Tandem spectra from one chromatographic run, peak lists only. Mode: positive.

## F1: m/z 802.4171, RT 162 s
# mass,Rel. Int.
116.0688,32
199.1081,34
203.1006,51
212.1031,81
217.1180,999
218.1214,124
231.0972,237
232.0994,35
244.1267,32
327.1649,106
328.1697,54
330.1997,90
344.1797,61
560.2897,136
561.2946,34
800.4563,36

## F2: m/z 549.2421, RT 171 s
# mass,Rel. Int.
84.0440,62
101.0706,45
129.1023,42
130.0490,52
147.0765,195
167.0822,47
169.1336,47
181.0610,37
181.0975,43
183.1491,190
195.0762,56
211.1441,313
213.0867,45
213.1237,66
217.0803,55
227.1019,72
229.1543,224
240.0968,44
241.0833,110
244.0927,49
244.1294,999
245.0757,42
258.1088,43
292.2016,40
310.2135,49
343.1959,45
355.1215,40
369.1430,48

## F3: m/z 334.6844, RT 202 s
# mass,Rel. Int.
86.0972,136
96.0809,51
98.0231,55
110.0229,52
125.0706,205
138.0913,61
139.0861,92
141.1017,236
150.0543,72
153.0660,60
156.1018,490
166.0864,61
167.0816,529
183.1131,70
183.1489,116
184.1062,283
193.1334,48
195.0764,252
201.1233,999
202.1258,103
212.1024,366
229.1543,323
230.1574,58
239.1392,143
263.1372,72
264.1332,61
267.1337,50
309.1446,219

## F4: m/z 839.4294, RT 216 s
# mass,Rel. Int.
155.0811,169
183.1481,178
211.1455,66
213.1242,55
217.1311,155
230.1134,334
231.0969,142
240.1703,71
245.1277,221
252.1341,236
284.1238,102
337.2223,791
338.2260,192
365.2167,999
366.2200,158
399.2012,112
462.2707,72
514.2860,69
577.2955,88
578.2979,57
581.3423,69
594.3241,950
595.3135,545
596.3182,124
609.3369,307
610.3376,140
741.3898,71
839.4413,936

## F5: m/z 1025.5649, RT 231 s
# mass,Rel. Int.
199.1436,36
245.1134,84
342.1799,121
355.1592,55
356.1462,36
373.1714,81
455.2648,126
456.2678,42
472.2902,45
486.2685,36
555.3300,45
583.3231,349
584.3264,116
585.3253,31
653.3995,101
654.4005,42
682.3898,37
781.4578,426
782.4617,194
783.4651,53
827.4288,999
828.4304,494
829.4343,124
1025.5645,632

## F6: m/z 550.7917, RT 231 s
# mass,Rel. Int.
120.0817,45
133.0609,103
136.0754,339
137.0790,52
155.0812,387
156.0836,53
169.1336,48
183.1488,295
184.1514,40
197.1269,50
213.0872,228
217.1329,228
218.1362,59
224.1379,43
230.1131,999
231.1165,141
235.1437,215
236.1460,57
240.1701,91
245.1271,192
252.1333,172
263.1389,106
337.2221,381
338.2248,94
365.2173,216
366.2187,61
399.2041,117
439.2889,48

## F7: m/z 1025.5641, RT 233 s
# mass,Rel. Int.
245.1136,86
296.1951,30
342.1805,133
355.1613,55
356.1459,45
373.1706,64
427.2681,38
455.2632,145
456.2650,44
472.2899,44
486.2653,44
555.3300,35
583.3217,383
584.3244,130
653.4002,87
654.4017,49
682.3851,39
753.4549,31
781.4588,390
782.4604,183
783.4628,53
827.4273,999
828.4309,425
829.4333,114
1025.5643,584

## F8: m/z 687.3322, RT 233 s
# mass,Rel. Int.
116.0716,48
120.0799,63
167.0815,121
183.1487,97
184.1061,84
185.0917,71
189.0868,68
195.0749,50
211.1448,45
212.1020,250
217.0812,212
229.1545,999
230.1567,173
251.1493,41
254.0926,68
264.1375,43
282.0863,107
288.1180,79
309.1436,86
332.1617,40
341.1805,50
343.1957,65
401.1759,45
440.2497,109
516.2070,52
534.2177,168
535.2196,42
647.3040,57

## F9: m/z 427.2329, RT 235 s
# mass,Rel. Int.
86.0967,76
110.0728,69
125.0328,49
129.1034,50
130.0651,999
131.0677,153
155.0606,93
157.0740,56
169.0752,438
175.1081,90
181.0983,91
185.0904,52
197.0950,54
215.0856,52
225.1361,163
226.1457,53
263.0809,111
266.1658,119
268.1459,55
270.1789,90
282.1570,148
298.1751,609
299.1821,121
310.1549,108
314.1495,338
315.1514,50
337.2070,49
427.2313,98

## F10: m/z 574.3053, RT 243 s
# mass,Rel. Int.
110.0708,537
116.0708,626
120.0809,404
123.1191,143
129.1021,286
155.0800,235
169.0749,149
169.1367,135
171.1482,156
183.1479,267
187.1073,999
189.0828,165
197.1267,210
211.1459,287
215.1047,227
215.1368,187
217.1323,194
223.1538,213
226.1235,148
229.1533,371
244.1258,184
245.1223,191
251.1491,223
253.1279,136
263.1417,150
294.0885,143
366.1783,158
473.2758,130

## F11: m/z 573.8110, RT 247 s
# mass,Rel. Int.
110.0697,237
120.0815,344
126.0540,238
129.1001,233
156.0740,208
167.0830,184
171.1485,495
187.1045,191
198.1236,196
199.1050,330
199.1431,222
217.1327,394
227.1015,202
229.1132,198
229.1540,541
230.1154,330
245.1298,284
263.1414,253
337.2160,210
342.1796,244
344.1832,252
425.2083,216
426.2167,186
426.7043,183
427.2631,228
474.7407,999
475.2419,332
475.7435,280

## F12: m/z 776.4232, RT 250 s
# mass,Rel. Int.
120.0798,88
169.1339,65
197.1279,129
209.0913,60
211.1422,85
217.1306,64
229.1527,71
230.1131,261
245.1124,999
246.1162,145
263.1401,75
296.1944,216
331.1606,175
342.1779,130
355.1623,113
395.2641,75
427.2648,67
455.2627,201
486.2741,62
555.3218,70
583.3209,264
584.3262,80
608.3411,84
626.3417,88
707.4003,98
708.4084,60
725.4165,203
726.4191,79

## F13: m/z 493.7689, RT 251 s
# mass,Rel. Int.
116.0703,815
127.0858,198
129.1013,251
130.0629,153
136.0740,999
146.0615,148
155.0824,391
183.1478,536
184.1492,177
197.1296,180
201.1185,159
211.1410,175
213.0799,167
217.1333,525
226.1144,195
229.1564,186
235.1451,569
245.1272,428
246.1323,189
252.1323,370
253.1333,202
261.1198,149
263.1372,334
281.1128,206
306.1634,148
337.2216,448
365.2121,146
399.2033,278

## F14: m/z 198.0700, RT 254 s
# mass,Rel. Int.
84.9619,56
98.0591,117
99.0671,41
102.0510,53
110.0721,65
117.0544,49
124.0715,48
128.0521,80
129.0558,42
130.0646,131
137.0757,51
146.0161,48
146.0593,51
154.0641,285
155.0702,63
156.9625,42
164.0485,42
165.0557,96
166.1121,47
169.0763,41
170.0845,110
173.0269,112
179.0609,101
181.0755,999
182.0819,286
183.0869,107
186.0375,65
187.0369,64

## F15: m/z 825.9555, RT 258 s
# mass,Rel. Int.
120.0793,112
169.1342,164
197.1284,332
199.1074,237
227.1024,533
229.1179,199
230.1125,424
245.1249,130
296.1962,416
298.1751,180
331.1605,211
342.1824,137
344.1799,999
345.1840,277
395.2641,203
397.2429,90
454.2261,93
455.2641,202
486.2689,92
496.3099,110
555.3226,94
583.3240,540
584.3262,175
626.3434,147
707.4048,302
708.4079,141
725.4138,265
726.4185,151

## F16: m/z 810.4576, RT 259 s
# mass,Rel. Int.
116.0695,54
183.1514,51
195.1124,42
197.1283,66
200.1385,128
211.1421,110
213.1233,39
228.1325,54
229.1539,92
230.1131,80
244.1291,47
263.1375,587
264.1391,85
305.1668,39
308.1940,48
326.2053,51
359.2080,46
360.1904,999
361.1920,294
440.2517,50
459.2538,55
468.3308,47
537.3043,63
638.3479,72
752.4026,39
764.4191,43
765.4303,43
807.3676,46

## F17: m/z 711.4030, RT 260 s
# mass,Rel. Int.
101.0720,66
120.0811,76
171.1129,91
183.1119,75
197.1276,99
199.1070,393
209.0910,80
217.1301,84
227.1016,575
229.1174,303
229.1544,95
247.1276,78
296.1974,102
298.1761,310
326.1737,70
342.1813,151
344.1807,999
345.1832,197
397.2436,307
427.2681,83
455.2665,168
468.3164,90
472.2891,108
478.2996,90
496.3117,274
497.3153,91
583.3232,354
584.3208,100

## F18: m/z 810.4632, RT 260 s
# mass,Rel. Int.
126.0544,54
147.0749,36
169.1333,31
195.1110,45
197.1315,67
200.1390,126
201.1442,37
213.1223,35
228.1317,55
229.1512,78
263.1381,551
264.1404,126
296.1931,47
308.1954,106
326.2103,50
360.1903,999
361.1926,333
362.1961,41
365.1753,37
409.2487,56
410.2431,36
459.2634,67
537.3040,40
620.3412,36
638.3467,90
639.3565,41

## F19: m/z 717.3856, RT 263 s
# mass,Rel. Int.
148.0619,104
169.1318,474
197.1271,90
209.0927,93
229.1548,164
245.1133,999
246.1139,207
268.2000,103
292.1277,146
296.1957,114
310.1382,157
326.2031,107
342.1775,307
373.1730,101
381.2125,411
382.2169,99
409.2056,570
410.2067,201
427.2711,155
455.2647,188
472.2942,115
480.2735,242
508.2736,460
509.2746,131
583.3222,683
584.3201,145
607.3412,90
682.3961,93

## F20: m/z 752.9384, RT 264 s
# mass,Rel. Int.
86.0985,189
116.0708,370
120.0819,208
129.1015,349
169.1327,203
183.1488,173
195.1114,196
211.1416,130
213.1577,202
229.1539,472
230.1100,163
244.1298,200
245.1083,126
263.1376,464
264.1359,242
279.1319,126
337.2186,178
342.1808,126
360.1890,999
361.1919,343
406.1452,130
495.1869,125
532.3283,146
537.2990,134
556.2628,143
558.2471,135
612.3300,142
638.3406,166

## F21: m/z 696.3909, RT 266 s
# mass,Rel. Int.
120.0806,118
148.0587,181
155.1172,126
169.1324,119
183.1104,117
195.1099,117
200.1380,726
201.1379,172
217.1299,170
228.1351,151
245.1128,999
246.1169,231
296.1935,137
308.1954,141
342.1801,307
343.1865,107
344.1793,106
355.1621,109
427.2666,102
455.2635,279
456.2701,123
472.2923,116
487.2672,118
555.3245,115
583.3185,300
584.3223,204
620.3348,123
638.3443,225

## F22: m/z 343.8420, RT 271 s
# mass,Rel. Int.
85.0325,82
93.0446,124
110.0716,305
129.1017,104
130.0836,144
136.0721,91
141.0557,77
147.1166,75
156.0555,144
167.0605,897
168.0633,112
184.0505,103
185.0702,999
186.0748,184
195.0551,184
195.1492,74
196.0540,83
202.0599,84
211.0679,146
212.0790,162
213.0662,397
214.0690,99
244.1624,85
296.1005,221
297.0993,76
297.1245,81
324.0985,121
342.1103,154

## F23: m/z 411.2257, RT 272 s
# mass,Rel. Int.
97.0639,82
110.0715,118
154.1214,132
155.0826,183
167.0864,120
170.0834,85
183.0885,88
183.1474,128
185.0674,148
185.0910,100
197.0957,177
198.1014,217
213.0851,216
236.1154,135
237.1260,105
238.1321,84
243.0911,114
252.1452,254
253.1254,106
264.1128,118
266.1646,999
267.1703,152
269.1705,83
312.1676,317
321.1636,107
325.9932,95
335.1071,89
365.2216,98

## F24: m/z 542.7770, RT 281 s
# mass,Rel. Int.
116.0714,403
120.0817,338
129.0987,296
136.0757,519
141.1037,195
155.0820,502
183.1467,452
187.1067,376
188.1029,282
213.0881,665
217.1336,650
229.1492,258
243.1315,229
245.1306,278
249.0979,215
266.1254,999
267.1308,446
280.1377,215
284.1592,345
312.1562,231
354.1762,224
365.2193,307
367.1599,244
398.2047,220
400.7036,264
438.2356,211
466.2300,264
475.2150,222

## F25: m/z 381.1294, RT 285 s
# mass,Rel. Int.
79.9892,79
84.0829,78
93.0729,74
110.0367,100
117.0639,86
120.0811,85
121.0414,83
123.1102,83
132.0835,92
145.0521,82
147.0966,78
178.0475,79
179.9943,104
188.1000,76
196.0852,82
205.1171,76
209.0663,81
223.1323,80
226.0755,76
243.9442,76
244.1274,92
249.0951,88
294.1616,105
313.1027,111
331.9709,100
361.1118,93
371.1220,82
381.1298,999

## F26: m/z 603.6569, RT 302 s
# mass,Rel. Int.
81.0719,163
86.0962,140
104.0517,146
120.0777,254
129.1012,666
133.0584,238
177.1019,170
183.1128,310
183.1441,144
188.0735,238
201.1229,999
203.1272,144
205.0959,176
215.1381,228
229.1166,172
230.1110,223
243.1344,193
261.0920,320
280.1410,284
295.1982,150
314.1667,191
342.1385,150
374.1705,303
395.2156,153
412.2893,150
414.2474,155
432.2433,172
517.1117,148

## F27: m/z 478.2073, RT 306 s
# mass,Rel. Int.
86.1035,100
95.0644,93
105.0017,112
105.0339,999
106.0365,97
116.0700,239
129.1010,84
146.0357,119
164.0522,94
186.1015,102
203.1279,95
212.1264,159
230.1223,88
231.1236,362
232.1287,84
250.0569,84
259.1275,113
267.0848,147
267.1893,84
268.0717,148
269.0758,100
326.0974,94
335.1497,480
336.1573,91
363.1455,97
385.0627,90
455.1419,97
478.2059,463

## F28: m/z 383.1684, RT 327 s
# mass,Rel. Int.
95.0587,119
98.9730,125
110.0709,178
122.9911,112
130.0876,134
133.0631,129
144.0461,125
158.0628,125
167.0595,263
168.0727,119
185.0729,329
193.1248,119
195.0537,195
207.0939,132
212.0788,272
213.0626,264
222.1144,132
228.0165,116
258.9972,112
262.1274,230
267.0953,163
280.1449,999
281.1571,167
318.9936,138
319.0543,134
321.0511,288
331.9530,118
362.0304,118

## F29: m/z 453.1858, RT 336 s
# mass,Rel. Int.
84.0484,121
84.0844,117
97.0967,99
104.1096,100
145.1169,112
161.0054,100
184.0736,121
198.1096,108
215.1323,94
229.0533,114
233.1265,102
234.1018,105
236.1408,94
241.1429,159
242.9830,93
245.0229,102
252.9423,121
261.1354,97
273.1325,115
276.1367,103
310.1451,111
319.1128,97
355.1087,96
369.6610,99
377.9582,114
391.6518,96
438.2341,103
453.1863,999

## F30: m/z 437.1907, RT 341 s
# mass,Rel. Int.
83.0907,130
96.0827,104
97.1011,223
103.0575,154
114.0957,146
116.0682,101
125.0944,103
136.0791,100
136.9733,95
137.0268,112
163.1537,96
177.9230,103
195.1188,109
201.0975,116
203.0018,127
203.0273,111
205.9693,120
213.1252,98
229.1585,100
257.1260,103
277.1019,140
297.2404,275
298.2449,96
301.0894,98
345.8465,127
359.1768,101
424.2370,135
437.1911,999

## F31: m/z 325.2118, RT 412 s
# mass,Rel. Int.
83.0872,88
99.0831,120
107.0816,67
121.1094,67
123.0377,84
140.0474,73
154.0824,72
167.0900,89
175.1598,77
184.9782,70
189.0857,78
199.8845,90
211.9489,77
216.8824,67
219.1687,69
221.1448,72
228.9031,96
229.1558,67
263.8860,86
267.2029,81
272.2104,66
279.0746,65
285.1441,92
289.2234,108
303.1178,85
305.1666,89
323.1603,80
325.2107,999

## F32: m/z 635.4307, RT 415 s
# mass,Rel. Int.
127.0495,50
139.0446,43
163.0777,52
164.9166,36
209.1165,36
222.0679,37
242.8485,43
269.1916,51
270.9065,41
273.1851,40
286.0475,40
293.2008,44
295.1897,41
296.1844,39
305.2566,41
323.1889,40
329.1399,41
337.1109,42
341.1937,39
343.1019,54
344.2184,51
365.1365,65
388.1625,44
398.2567,38
584.3467,38
622.0104,40
633.3547,37
635.4317,999

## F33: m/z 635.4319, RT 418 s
# mass,Rel. Int.
107.9740,110
116.0661,181
132.9921,139
136.0746,137
184.8889,124
198.0984,126
224.1254,116
252.1400,124
256.8235,120
270.9164,131
293.2113,118
302.1874,122
303.6716,158
304.0874,107
310.1766,215
320.2565,139
321.2700,124
331.1786,118
335.2461,169
345.2371,129
365.1358,261
377.1819,122
467.3519,145
482.2859,116
505.1095,133
558.1758,152
573.7236,133
635.4335,999

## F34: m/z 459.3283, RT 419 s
# mass,Rel. Int.
95.0471,17
133.0632,18
161.1339,14
168.0626,15
192.9124,13
194.9830,12
201.1174,13
212.0067,17
235.0609,12
238.9657,16
240.0885,12
251.1248,14
283.0735,12
288.2809,12
303.0883,12
326.2128,13
333.1895,12
358.3639,12
376.9389,13
377.8113,15
381.2348,15
383.1700,12
390.2175,13
407.2042,12
446.9739,15
457.3069,14
457.3593,14
459.3274,999

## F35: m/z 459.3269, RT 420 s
# mass,Rel. Int.
147.0823,24
147.1233,14
153.9393,13
155.0634,14
171.0260,12
175.0185,16
199.1181,14
211.1466,11
218.0753,12
232.8383,13
233.1327,23
247.1340,20
249.0965,14
250.8099,13
262.1032,11
289.1252,16
300.1006,15
303.0658,13
313.1137,14
321.1917,12
324.2232,14
380.1875,14
387.9316,13
403.1629,12
414.7880,12
415.2982,11
430.7473,13
459.3281,999

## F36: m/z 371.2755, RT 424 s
# mass,Rel. Int.
95.0840,74
98.0648,72
145.0213,62
151.0185,65
158.1180,81
163.1463,62
185.1026,69
190.1313,56
197.1624,65
212.9107,60
215.0071,56
215.1965,69
245.1600,56
254.2371,60
259.9709,66
263.2405,62
265.1306,58
284.2654,56
285.1978,57
307.0271,69
312.1789,71
314.2368,68
315.1925,140
321.0992,65
323.0004,65
327.2276,74
330.2317,74
371.2764,999

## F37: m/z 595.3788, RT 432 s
# mass,Rel. Int.
120.0817,61
135.0012,71
147.1040,64
182.9024,59
211.0411,61
212.2065,62
233.0384,59
233.0720,63
265.0431,63
275.0710,65
291.1906,59
293.2430,59
294.2457,69
297.2356,124
301.1383,89
315.1818,67
319.2244,87
326.2108,63
328.2335,61
354.7531,60
361.1802,60
410.8243,59
441.1853,60
453.3568,66
476.0422,67
536.0918,60
592.2005,64
595.3782,999

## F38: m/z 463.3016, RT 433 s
# mass,Rel. Int.
78.9721,40
97.0713,48
111.0411,70
127.0362,60
135.0817,47
135.1164,36
138.0595,34
140.9923,36
149.0585,39
162.9103,41
186.0845,50
199.0951,75
215.0987,34
216.1336,36
231.0796,36
233.1237,34
257.1104,35
275.2030,41
304.0634,50
319.0331,37
323.2573,67
331.1752,36
337.1619,45
345.2383,73
378.1904,61
406.2311,35
433.2511,35
463.3019,999

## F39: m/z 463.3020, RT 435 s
# mass,Rel. Int.
83.0094,79
95.0452,65
107.0857,65
116.0726,55
127.0364,60
141.0915,47
153.0307,52
155.0710,63
162.9078,147
163.0702,51
199.0117,63
199.0965,67
201.0499,55
204.9184,64
211.0413,60
226.1537,58
293.2160,49
300.2110,48
301.1244,48
302.9830,71
315.1150,50
323.2570,79
352.7047,61
359.2075,60
377.3638,53
379.1540,53
429.0867,49
463.3012,999

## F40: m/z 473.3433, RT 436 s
# mass,Rel. Int.
128.1071,44
131.0713,39
135.0956,44
167.0822,58
191.0039,35
211.1481,37
217.0375,38
223.2099,33
246.1351,35
249.1788,41
268.9505,33
283.2274,35
297.0644,36
300.1213,37
305.1596,33
316.1142,34
317.1541,36
323.9621,37
324.3200,41
328.2322,52
344.2002,33
352.0702,45
357.2473,39
360.7159,62
395.1057,58
395.1570,45
471.3009,37
473.3428,999

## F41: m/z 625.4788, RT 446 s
# mass,Rel. Int.
321.2371,32
327.2282,97
393.9692,40
413.9742,41
455.9859,34
475.9934,49
477.9885,67
540.0051,153
541.0082,60
558.0179,45
622.0281,999
623.0316,507

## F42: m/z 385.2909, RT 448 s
# mass,Rel. Int.
116.9867,62
164.1330,97
171.0756,99
175.0897,97
183.1149,80
193.1086,74
247.9317,78
249.0588,68
271.0345,73
283.1406,64
305.2083,97
311.1824,62
321.0566,81
323.0417,62
324.3244,154
325.3246,73
326.1771,68
327.2276,131
327.8630,78
328.1078,68
328.2389,163
329.2465,64
336.1533,78
348.0612,64
353.1752,62
355.2215,84
383.2981,71
385.2893,999

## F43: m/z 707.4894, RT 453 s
# mass,Rel. Int.
140.0663,81
164.9387,67
172.1067,73
175.0950,57
222.8895,57
242.8577,63
247.1187,62
247.2061,69
254.0599,62
295.1526,57
301.1383,71
318.2456,60
322.2366,65
323.2472,58
337.2403,63
343.2587,80
391.0901,58
409.2407,57
427.0757,67
427.1661,60
490.2333,58
500.1013,58
517.0407,58
622.0291,62
648.5785,57
681.5837,63
689.9695,62
707.4894,999

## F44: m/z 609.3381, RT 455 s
# mass,Rel. Int.
137.1387,50
144.9399,52
147.1162,52
151.0112,58
159.0016,50
163.1134,69
174.9398,50
177.0417,49
184.9401,62
185.1405,55
198.0342,51
211.1337,56
212.0908,52
221.0858,49
231.0947,51
232.2323,49
286.1285,58
296.8727,53
297.2324,59
312.0456,50
327.2303,341
352.0069,50
369.0807,50
400.1357,50
579.6383,75
580.7060,53
607.4367,66
609.3405,999

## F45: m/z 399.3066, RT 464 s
# mass,Rel. Int.
115.9609,184
118.9686,62
128.9634,80
131.0940,87
135.9494,61
144.9972,70
174.0731,60
179.0863,67
184.9835,68
197.0199,55
212.1050,77
217.0979,113
219.0891,60
219.1186,61
223.1118,65
228.2238,54
244.9203,55
246.1849,62
251.0963,61
254.9633,66
272.1020,66
292.8005,58
349.1408,54
350.9742,56
379.2075,58
397.2833,67
397.3132,73
399.3055,999

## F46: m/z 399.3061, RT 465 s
# mass,Rel. Int.
100.0748,70
109.1006,67
115.9616,72
118.9664,60
123.1194,62
126.9801,57
133.9727,60
144.0724,99
173.0074,84
184.8997,56
185.9527,56
197.8635,54
204.9751,59
217.1136,59
226.9827,55
233.1365,57
234.1292,56
293.1544,61
298.1169,70
298.9653,67
310.1626,68
348.1202,55
349.1408,62
352.0290,79
375.1695,58
375.9507,60
396.6835,84
399.3069,999

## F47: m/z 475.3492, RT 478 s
# mass,Rel. Int.
111.0694,125
132.9922,122
138.0534,419
154.0874,376
164.9259,207
184.8902,142
190.0930,120
193.0533,142
195.0748,147
207.0638,125
221.1774,128
225.0665,199
227.0711,229
251.1293,142
303.0073,182
305.2327,150
315.1891,155
323.9445,150
330.2464,142
331.8087,120
358.0331,144
361.1655,177
378.3003,515
378.3577,163
379.3036,280
387.1689,125
473.3430,155
475.3492,999

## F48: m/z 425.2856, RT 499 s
# mass,Rel. Int.
110.0974,81
123.0619,83
136.0607,65
137.0712,87
157.9855,99
179.1875,77
183.0476,70
184.0710,63
189.0966,85
203.1550,68
206.0352,63
228.1518,72
238.0693,90
257.2251,100
258.1441,64
268.0873,86
283.8064,81
297.1226,72
307.0584,93
342.1639,61
357.2435,83
358.0592,60
365.1881,70
377.2207,74
387.1726,83
388.2920,61
405.1811,68
425.2862,999

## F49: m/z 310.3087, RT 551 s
# mass,Rel. Int.
82.9441,113
114.0958,100
116.1089,102
117.0692,124
119.0792,98
122.0979,102
128.1070,127
141.1102,102
142.1226,136
158.0729,132
169.0483,102
184.8916,84
186.1858,102
192.1788,100
196.0530,86
198.1823,115
214.8729,115
222.2249,120
227.1171,109
228.2328,109
239.1530,109
256.2627,188
265.1207,90
270.2722,90
271.1716,91
272.8796,93
295.1727,90
310.3099,999

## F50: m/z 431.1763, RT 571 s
# mass,Rel. Int.
101.0635,61
130.0582,53
146.9979,54
149.1336,98
152.1514,54
184.8830,64
185.1592,62
191.1054,58
209.1107,51
220.8609,58
233.9132,61
249.0719,57
267.1037,63
282.0809,63
289.1724,60
338.0542,62
374.0998,55
386.1166,53
391.2769,92
397.3408,61
399.1060,55
415.1546,104
415.2818,55
416.1527,92
417.1465,52
428.3494,61
429.3246,93
431.1775,999

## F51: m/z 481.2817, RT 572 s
# mass,Rel. Int.
80.9432,76
167.9967,89
179.1048,68
184.8855,65
187.1091,57
194.1843,65
206.1691,59
219.0214,68
231.2153,74
247.1651,57
281.0669,70
285.1438,57
293.1270,129
314.0991,78
335.3151,66
340.1516,65
350.3265,67
367.2876,67
395.3147,61
401.0382,56
421.2332,62
433.2755,59
437.2774,74
439.3290,73
457.3036,56
479.3001,60
479.3525,105
481.2820,999

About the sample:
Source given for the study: environmental samples
Instrument: maXis
Preparation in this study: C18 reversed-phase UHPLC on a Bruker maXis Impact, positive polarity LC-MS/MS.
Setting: cave
Material: bacterial isolate
Study: Cave Bacteria Metabolic Profiling
Keywords: Cave Bacteria
